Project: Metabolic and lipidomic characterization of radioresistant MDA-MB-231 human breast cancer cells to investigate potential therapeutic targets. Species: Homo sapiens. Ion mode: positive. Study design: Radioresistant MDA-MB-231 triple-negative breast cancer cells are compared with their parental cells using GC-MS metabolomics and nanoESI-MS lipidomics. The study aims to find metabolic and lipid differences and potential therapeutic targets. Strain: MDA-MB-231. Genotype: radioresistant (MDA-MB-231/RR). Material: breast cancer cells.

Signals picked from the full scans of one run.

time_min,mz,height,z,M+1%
0.84,607.2,1.9e4,-,-
0.84,748.7,1.8e4,-,-
0.85,782.6,3.1e4,-,-
0.85,825.1,2.4e4,-,-
0.85,688.1,2.2e4,-,-
0.85,1168.4,2.1e4,-,-
0.85,641.1,2.1e4,-,-
0.85,585.2,3.1e4,-,-
0.85,1036.3,2.9e4,1,96
0.85,703.4,2.2e4,-,-
0.85,744.6,2.1e4,-,-
0.85,615.0,2.0e4,-,-
0.85,1041.7,1.9e4,1,78
0.85,825.7,1.9e4,-,-
0.85,895.5,3.1e4,-,-
0.85,799.0,2.7e4,-,-
0.85,763.6,2.2e4,-,-
0.85,1087.8,2.1e4,1,57
0.85,1070.6,1.8e4,-,-
0.85,806.5,1.8e4,-,-
0.85,816.7,3.6e4,-,-
0.85,610.2,3.5e4,-,-
0.85,1033.7,2.7e4,-,-
0.85,1035.7,2.5e4,-,-
0.85,622.6,2.2e4,-,-
0.85,944.1,2.1e4,-,-
0.85,563.7,1.9e4,-,-
0.85,820.5,3.1e4,-,-
0.85,600.4,1.9e4,-,-
0.85,631.0,1.9e4,-,-
0.85,1039.5,1.8e4,-,-
0.86,626.5,2.9e4,-,-
0.86,719.5,2.3e4,-,-
0.86,622.9,2.0e4,-,-
0.86,836.5,1.9e4,1,67
0.86,685.9,2.8e4,1,69
0.86,835.2,2.2e4,-,-
0.86,813.3,2.2e4,-,-
0.86,752.4,2.1e4,-,-
0.86,596.3,2.0e4,1,60
0.86,796.6,3.2e4,-,-
0.86,823.7,2.1e4,-,-
0.86,783.5,2.0e4,-,-
0.86,895.7,3.5e4,-,-
0.86,624.7,2.6e4,-,-
0.86,1041.1,2.1e4,-,-
0.86,641.2,2.1e4,-,-
0.86,752.3,1.9e4,-,-
0.86,1010.2,3.6e4,-,-
0.86,805.2,2.9e4,-,-
0.86,834.6,2.8e4,-,-
0.86,894.8,2.7e4,-,-
0.86,811.5,2.4e4,-,-
0.86,613.4,1.9e4,-,-
0.86,766.3,1.9e4,-,-
0.87,758.2,3.7e4,-,-
0.87,797.4,2.7e4,-,-
0.87,1008.3,1.9e4,-,-
0.87,1113.6,1.9e4,-,-
0.87,792.7,1.8e4,-,-
0.87,777.1,1.8e4,-,-
0.87,774.9,3.0e4,-,-
0.87,782.8,2.2e4,-,-
0.87,791.4,2.0e4,-,-
0.87,794.4,1.8e4,-,-
0.87,730.5,2.6e4,1,69
0.87,742.3,2.3e4,-,-
0.87,575.6,2.2e4,-,-
0.87,593.9,2.2e4,-,-
0.87,607.8,2.1e4,-,-
0.87,831.2,2.1e4,-,-
0.87,598.7,2.0e4,-,-
0.87,784.5,3.7e4,-,-
0.87,814.4,2.3e4,-,-
0.87,813.8,2.1e4,-,-
0.87,632.9,2.0e4,-,-
0.87,848.4,1.9e4,-,-
0.87,1033.7,1.9e4,-,-
0.87,687.8,1.9e4,-,-
0.87,799.0,2.3e4,-,-
0.87,812.6,2.3e4,-,-
0.87,639.3,2.1e4,-,-
0.88,789.8,3.1e4,-,-
0.88,684.1,3.0e4,-,-
0.88,625.8,2.1e4,-,-
0.88,816.9,3.5e4,-,-
0.88,611.2,3.4e4,-,-
0.88,608.7,3.3e4,-,-
0.88,508.7,3.0e4,-,-
0.88,785.6,2.5e4,-,-
0.88,843.1,1.9e4,-,-
0.88,623.6,1.9e4,-,-
0.88,849.1,1.9e4,-,-
0.88,848.4,1.9e4,1,68
0.88,735.0,1.9e4,-,-
0.88,718.5,3.5e4,-,-
0.88,758.4,3.5e4,-,-
0.88,806.5,2.4e4,-,-
0.88,1169.3,2.2e4,-,-
0.88,985.8,2.1e4,-,-
